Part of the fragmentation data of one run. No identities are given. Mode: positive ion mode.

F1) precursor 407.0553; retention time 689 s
407.053,999;389.042,840;342.051,444;390.045,197;391.041,175;243.986,154;309.071,96;136.018,83;325.037,70;344.044,65;258.103,61;299.012,59;107.047,53;379.047,53;346.059,50;326.045,48;390.175,47;373.116,46;288.090,45;360.055,45;244.989,44;260.094,40

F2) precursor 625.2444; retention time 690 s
317.123,999;318.125,468;623.221,400;365.090,388;623.372,356;130.064,326;622.343,311;160.076,309;448.160,288;262.148,286;368.110,252;564.139,252;257.110,243;299.100,243;289.132,233;362.094,229;275.120,224;364.146,222;354.162,214;420.164,212;370.096,210;414.326,210

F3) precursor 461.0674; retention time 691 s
461.065,999;385.063,212;446.188,101;386.072,99;371.049,91;292.998,62;169.075,45;459.101,41;375.186,39;113.004,35;396.117,32;387.059,27;312.124,27;403.182,27;273.028,27;447.192,23;388.069,23;395.323,23;380.333,22;297.131,21;259.133,21;404.182,20

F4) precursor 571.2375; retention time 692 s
571.236,999;569.217,102;301.113,72;311.116,69;354.165,67;270.115,65;308.098,63;303.117,62;261.148,61;271.117,58;353.166,56;553.240,54;283.151,52;521.192,51;277.012,48;290.059,48;306.984,46;421.108,44;418.196,44;398.073,42;145.067,40;297.052,40

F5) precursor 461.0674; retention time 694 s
461.065,999;385.067,160;386.071,119;371.056,45;459.115,38;169.075,36;293.006,34;387.070,32;446.186,29;274.990,21;118.995,20;428.153,17;375.189,15;98.995,14;276.988,13;125.009,13;413.072,13;113.008,12;269.087,12;396.306,12;281.086,12;414.072,11

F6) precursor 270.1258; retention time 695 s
100.072,999;116.048,766;270.124,411;143.059,321;128.043,82;142.049,77;130.060,59;103.037,44;129.043,43;89.034,42;118.056,41;107.083,40;101.076,39;98.006,38;120.050,33;123.111,32;140.047,32;106.062,31;198.114,29;105.055,27;95.015,26;153.050,26

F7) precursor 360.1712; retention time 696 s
360.166,999;342.086,596;343.086,269;330.128,133;314.111,114;137.069,100;332.176,92;109.076,70;270.101,62;272.086,62;327.044,62;344.118,62;298.114,60;257.107,59;271.088,55;341.106,55;317.158,52;289.095,51;273.174,50;97.031,48;333.173,48;313.093,47

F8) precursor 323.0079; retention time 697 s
277.002,999;304.996,438;278.004,171;278.998,166;306.993,67;306.000,66;258.988,44;111.022,27;292.107,21;292.994,21;109.011,18;261.983,17;242.960,15;139.971,10;113.009,10;259.091,10

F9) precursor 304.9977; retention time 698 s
287.086,999;274.077,851;264.076,653;276.999,549;292.092,537;290.103,370;130.058,281;288.091,195;304.999,191;260.113,173;289.097,157;261.099,142;105.032,136;164.021,136;142.073,112;257.100,110;303.084,110;288.207,106;303.214,106;205.081,100;259.093,100;93.061,98

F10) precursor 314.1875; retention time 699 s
120.042,999;314.189,960;115.018,591;132.072,521;312.130,300;298.111,298;91.050,199;130.067,197;106.058,187;269.090,185;131.032,183;117.057,180;108.046,175;111.084,173;119.062,156;295.148,156;297.173,132;146.058,130;137.068,127;268.039,127;297.073,125;109.093,122

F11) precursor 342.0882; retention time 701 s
310.067,999;271.090,990;120.041,871;324.151,735;264.082,711;296.080,703;300.105,655;340.161,655;297.116,583;299.068,583;315.090,575;323.177,575;314.125,567;284.077,559;307.124,559;308.117,536;105.066,471;130.066,471;268.091,455;325.166,455;301.091,448;312.048,439

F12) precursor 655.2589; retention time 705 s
292.110,999;264.076,817;412.313,586;160.074,570;414.343,456;347.125,364;309.117,331;342.110,309;334.128,294;478.185,261;320.114,236;311.084,222;142.073,219;653.363,217;132.078,202;343.086,185;317.108,169;479.177,169;274.096,165;329.116,164;392.211,160;293.121,157

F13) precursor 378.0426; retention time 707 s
378.038,999;331.039,154;330.036,153;288.021,99;297.058,90;283.044,72;296.049,50;269.063,44;316.023,37;268.051,35;363.013,30;289.021,25;298.066,25;315.004,24;302.027,22;284.045,18;332.053,17;303.015,17;118.066,17;376.144,16;286.054,15;261.031,15

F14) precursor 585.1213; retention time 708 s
277.003,999;311.098,737;264.076,439;585.123,407;312.097,335;567.102,298;583.254,259;309.122,235;582.247,177;292.108,173;308.112,157;278.004,147;290.098,134;406.066,133;278.998,128;122.065,120;293.102,117;568.114,115;137.020,108;535.080,100;291.097,99;313.097,99

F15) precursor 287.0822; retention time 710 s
285.102,999;256.129,703;271.084,687;268.133,608;107.056,480;105.061,448;100.024,416;183.092,408;97.011,400;106.058,392;150.067,384;269.126,376;103.043,368;115.048,344;126.032,336;273.981,336;117.052,328;262.083,304;273.165,304;174.073,296;251.057,296;242.933,288

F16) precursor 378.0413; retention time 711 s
378.038,999;330.035,145;331.045,142;283.038,103;288.022,83;297.057,72;298.059,53;269.055,51;363.015,46;268.049,39;296.051,38;316.022,38;302.036,37;332.040,27;315.016,26;260.030,18;270.049,17;284.050,17;261.012,16;303.041,16;376.168,15;285.039,15

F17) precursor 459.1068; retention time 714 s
459.103,999;399.077,34;457.177,21;385.076,19;127.012,12;353.081,9;310.098,9;413.134,9;414.134,9;303.096,8;299.048,8;155.012,8;271.084,8;325.126,8;118.063,7;339.027,7;111.025,7;286.105,7;263.100,7;347.114,7;416.179,7;380.311,7

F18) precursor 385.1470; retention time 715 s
385.142,999;299.112,169;281.098,119;130.062,98;383.113,66;297.211,56;367.116,52;311.122,40;346.104,40;278.081,38;369.114,37;255.075,36;263.076,36;321.145,36;269.092,35;282.122,33;321.073,33;359.115,33;365.170,33;308.110,32;279.094,31;337.104,31

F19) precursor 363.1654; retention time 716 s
155.066,999;344.136,951;305.086,759;116.051,679;301.087,639;286.100,607;275.184,583;347.098,575;315.165,551;306.098,543;319.222,535;117.059,527;302.034,527;318.181,495;330.102,495;285.105,487;130.065,479;319.116,479;118.070,471;327.204,471;333.036,471;95.086,463

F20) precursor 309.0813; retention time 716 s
263.079,999;283.099,901;275.082,791;293.092,675;281.101,416;123.075,378;116.048,333;264.090,178;120.043,174;307.082,135;233.087,106;289.094,103;278.114,100;124.022,97;282.098,90;104.047,89;122.071,89;117.068,78;132.043,77;291.096,75;109.066,72;99.050,72

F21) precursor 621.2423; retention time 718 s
621.236,999;340.063,83;321.127,56;397.123,49;264.067,45;282.075,42;504.175,35;322.131,33;282.173,25;137.022,23;341.070,21;112.109,16;305.114,14;252.068,13;545.234,13;485.218,12;323.135,12;398.129,10;311.104,10;418.197,9;265.141,8;619.233,8

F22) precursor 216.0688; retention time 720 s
120.043,999;116.053,224;115.052,160;102.042,131;148.046,131;121.042,111;93.028,91;107.083,55;121.093,53;111.042,51;144.066,51;198.086,51;95.083,50;103.052,50;114.044,50;102.962,45;91.047,43;117.056,42;131.043,42;95.015,38;130.061,37;145.072,36

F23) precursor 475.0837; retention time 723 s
307.011,999;288.999,878;475.082,589;274.988,322;259.005,315;101.005,210;308.013,161;291.003,104;309.009,88;290.007,84;109.009,67;97.008,60;111.024,57;144.009,56;261.004,52;260.011,43;284.089,35;276.985,34;304.987,32;125.009,32;128.983,31;160.076,30

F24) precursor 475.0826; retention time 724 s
307.011,999;289.001,836;475.081,608;259.009,234;274.988,221;101.003,192;308.014,151;290.004,128;309.007,125;291.000,109;97.006,76;144.007,73;111.024,72;261.009,67;137.006,58;128.028,50;125.006,37;284.091,36;127.020,34;275.979,32;130.061,32;107.003,31

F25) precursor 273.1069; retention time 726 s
256.099,999;102.022,714;255.980,678;121.034,654;271.109,618;119.004,607;134.016,571;101.032,559;128.066,559;144.075,535;107.008,511;115.062,500;180.987,500;145.087,476;254.108,452;147.103,404;140.061,381;154.059,345;105.961,333;264.083,333;263.910,214;129.952,119

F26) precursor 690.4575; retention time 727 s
690.455,999;688.432,39;544.400,21;414.335,16;309.122,15;688.258,11;398.337,9;351.152,8;339.125,8;310.032,7;338.125,7;352.127,7;673.225,7;98.089,7;545.405,7;130.065,6;383.109,6;382.154,6;418.201,6;436.128,6;342.077,6;370.109,5

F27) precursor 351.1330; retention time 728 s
319.107,999;351.134,989;146.059,250;289.096,236;130.063,187;118.061,126;120.045,119;320.113,113;261.099,90;349.144,84;321.112,71;286.009,68;335.101,67;303.107,65;332.138,63;302.095,62;128.052,57;271.061,53;334.080,52;291.105,51;316.089,50;305.119,47

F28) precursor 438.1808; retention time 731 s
309.120,999;130.062,893;291.110,718;310.122,219;292.119,189;131.067,93;103.055,72;436.186,49;321.133,47;290.112,41;406.273,38;255.090,37;378.160,35;421.214,30;289.093,30;307.113,28;344.106,26;379.167,25;273.113,25;276.092,25;380.099,25;311.106,24

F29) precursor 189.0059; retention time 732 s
103.050,999;118.061,440;147.069,390;97.005,270;110.061,270;117.048,251;109.096,245;130.077,226;129.047,201;131.087,195;120.033,170;115.060,145;91.047,138;107.860,94

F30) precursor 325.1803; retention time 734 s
118.063,999;296.110,414;262.186,295;117.060,292;120.040,282;307.100,261;323.096,254;263.110,236;308.122,223;91.048,215;174.056,202;279.112,202;291.121,199;107.073,194;289.204,194;105.045,173;275.080,173;107.005,161;130.064,153;264.110,142;132.050,135;261.088,135

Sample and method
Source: Paracoccus homiensis
Acquired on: micrOTOF-Q II
Study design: Marine bacteria isolates were grown in A1 liquid medium and extracted with ethyl acetate for molecular networking. Isolates are annotated with insecticidal and cytotoxic activity and origin.
This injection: method: C18 reverse phase, ESI positive, micrOTOF-Q II; medium: A1 liquid medium; material: bacterial culture extract; insecticidal activity class: C; extract: ethyl acetate
Data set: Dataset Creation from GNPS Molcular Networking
